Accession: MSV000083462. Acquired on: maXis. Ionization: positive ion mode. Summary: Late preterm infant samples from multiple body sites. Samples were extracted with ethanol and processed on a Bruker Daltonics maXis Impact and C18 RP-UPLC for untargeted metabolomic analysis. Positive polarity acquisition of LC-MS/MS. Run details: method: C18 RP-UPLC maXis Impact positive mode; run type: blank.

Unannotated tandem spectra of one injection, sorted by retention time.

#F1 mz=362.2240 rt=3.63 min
163.0747, int 100
105.0340, int 74
215.0238, int 12
106.0362, int 9
164.0793, int 9
197.0096, int 7
285.0641, int 6
89.0605, int 6
267.0542, int 6
243.0990, int 4

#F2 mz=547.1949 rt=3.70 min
337.1050, int 100
338.1084, int 24
233.0784, int 15
339.1100, int 3
234.0833, int 2
365.1345, int 1
338.0666, int 1

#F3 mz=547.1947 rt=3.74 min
337.1052, int 100
338.1089, int 21
233.0778, int 15
339.1093, int 3
181.0509, int 2
234.0819, int 1

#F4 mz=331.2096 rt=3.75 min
149.0597, int 100
331.2098, int 30
105.0338, int 30
150.0638, int 9
215.0232, int 2
106.0376, int 2
197.0133, int 1

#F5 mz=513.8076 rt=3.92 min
133.0866, int 100
89.0611, int 62
177.1124, int 46
267.0535, int 46
215.0254, int 41
233.0707, int 29
105.0336, int 23
285.0641, int 22
337.1048, int 21
197.0111, int 21

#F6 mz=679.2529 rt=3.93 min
365.1370, int 100
337.1053, int 51
366.1402, int 25
338.1078, int 11
367.1442, int 3
243.0982, int 2
677.3628, int 1
391.0852, int 1

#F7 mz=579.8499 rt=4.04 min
267.1578, int 100
337.1060, int 73
89.0613, int 56
177.1111, int 53
133.0853, int 46
338.1118, int 40
265.1395, int 26
541.1688, int 25
365.1346, int 23
366.1363, int 22

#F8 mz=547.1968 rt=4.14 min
337.1057, int 100
338.1078, int 22
233.0783, int 14
339.1107, int 3
234.0837, int 2

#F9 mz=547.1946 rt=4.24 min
337.1056, int 100
338.1085, int 18
233.0784, int 14
234.0807, int 3
339.1127, int 3

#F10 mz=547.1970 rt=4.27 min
337.1055, int 100
338.1085, int 20
233.0780, int 16
339.1150, int 3
234.0792, int 2
407.0570, int 1
233.0505, int 1
215.0251, int 1

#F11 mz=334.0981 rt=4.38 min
149.0598, int 100
105.0345, int 29
150.0632, int 11
215.0212, int 3
197.0114, int 3
285.0638, int 1
95.0505, int 1
106.0398, int 1
178.9994, int 1
151.0642, int 1

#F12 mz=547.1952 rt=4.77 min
337.1052, int 100
338.1100, int 21
233.0788, int 18
339.1142, int 2
407.0568, int 2
234.0816, int 1
149.0607, int 1
105.0348, int 1

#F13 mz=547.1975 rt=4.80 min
337.1054, int 100
338.1094, int 20
233.0785, int 16
339.1120, int 2
285.0639, int 1
234.0818, int 1
407.0681, int 1
337.0250, int 1
409.0613, int 1

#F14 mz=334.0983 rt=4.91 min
149.0598, int 100
105.0339, int 29
150.0634, int 10
215.0223, int 4
106.0376, int 3
197.0142, int 2
285.0636, int 1

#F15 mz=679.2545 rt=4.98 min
365.1375, int 100
337.1047, int 48
366.1407, int 22
338.1089, int 10
367.1446, int 4
339.1122, int 2
391.0885, int 1

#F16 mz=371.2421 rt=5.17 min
371.2417, int 100
329.1923, int 10
149.0603, int 2
330.2014, int 2
105.0321, int 1

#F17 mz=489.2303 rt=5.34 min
105.0704, int 100
119.0499, int 15
249.1137, int 15
106.0749, int 9
129.0545, int 5
103.0563, int 4
121.0661, int 4
250.1138, int 3
105.0350, int 3
143.0849, int 2

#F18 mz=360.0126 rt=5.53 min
163.0754, int 100
105.0342, int 70
285.0606, int 11
215.0215, int 9
164.0778, int 8
149.0624, int 6
106.0398, int 5

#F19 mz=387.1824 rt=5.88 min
119.0498, int 100
197.0122, int 13
215.0217, int 12
120.0540, int 9
91.0553, int 9
105.0696, int 9
179.0041, int 6
149.0577, int 6
267.1205, int 6
105.0344, int 5

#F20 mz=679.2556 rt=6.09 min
365.1380, int 100
337.1063, int 53
366.1414, int 23
338.1115, int 7
367.1439, int 3
677.4485, int 2
243.0972, int 1
337.0508, int 1

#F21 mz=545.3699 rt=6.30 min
545.3696, int 100
337.1059, int 36
338.1097, int 5
233.0818, int 3
339.1103, int 1
407.0594, int 1
285.0635, int 1
504.3305, int 1

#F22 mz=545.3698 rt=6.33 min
545.3699, int 100
337.1065, int 16
338.1102, int 3
503.3256, int 2
233.0811, int 2
504.3173, int 1
407.0517, int 1

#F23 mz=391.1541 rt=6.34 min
391.1534, int 100
215.0259, int 18
197.0140, int 16
149.0603, int 13
271.0963, int 10
105.0356, int 7

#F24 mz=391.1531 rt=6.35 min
391.1559, int 100
215.0279, int 11
179.0020, int 11
197.0128, int 10
149.0598, int 7
271.0941, int 7
267.0602, int 5

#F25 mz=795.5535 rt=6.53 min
795.5487, int 100
391.0966, int 1

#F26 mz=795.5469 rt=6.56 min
795.5504, int 100
117.0943, int 2

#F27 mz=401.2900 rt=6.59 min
401.2897, int 100
149.0595, int 11
215.0229, int 7
197.0130, int 7
399.3111, int 5
105.0331, int 5
296.2937, int 3
179.0040, int 3
399.1799, int 3
267.0557, int 2

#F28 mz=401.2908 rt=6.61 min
401.2900, int 100
149.0597, int 11
399.3091, int 10
215.0237, int 10
197.0117, int 7
285.0622, int 4
105.0307, int 4
179.0030, int 4
399.0663, int 4
296.2957, int 4

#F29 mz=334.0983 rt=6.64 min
149.0603, int 100
105.0349, int 40
150.0628, int 9
215.0209, int 9
178.9996, int 6
197.0123, int 6
267.0551, int 4
285.0631, int 4
160.9916, int 4
149.0155, int 2

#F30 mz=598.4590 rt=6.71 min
407.0574, int 100
365.1357, int 30
157.1235, int 28
261.1124, int 21
149.0609, int 19
409.0537, int 16
337.1068, int 14
437.1975, int 12
389.0569, int 11
267.0558, int 11
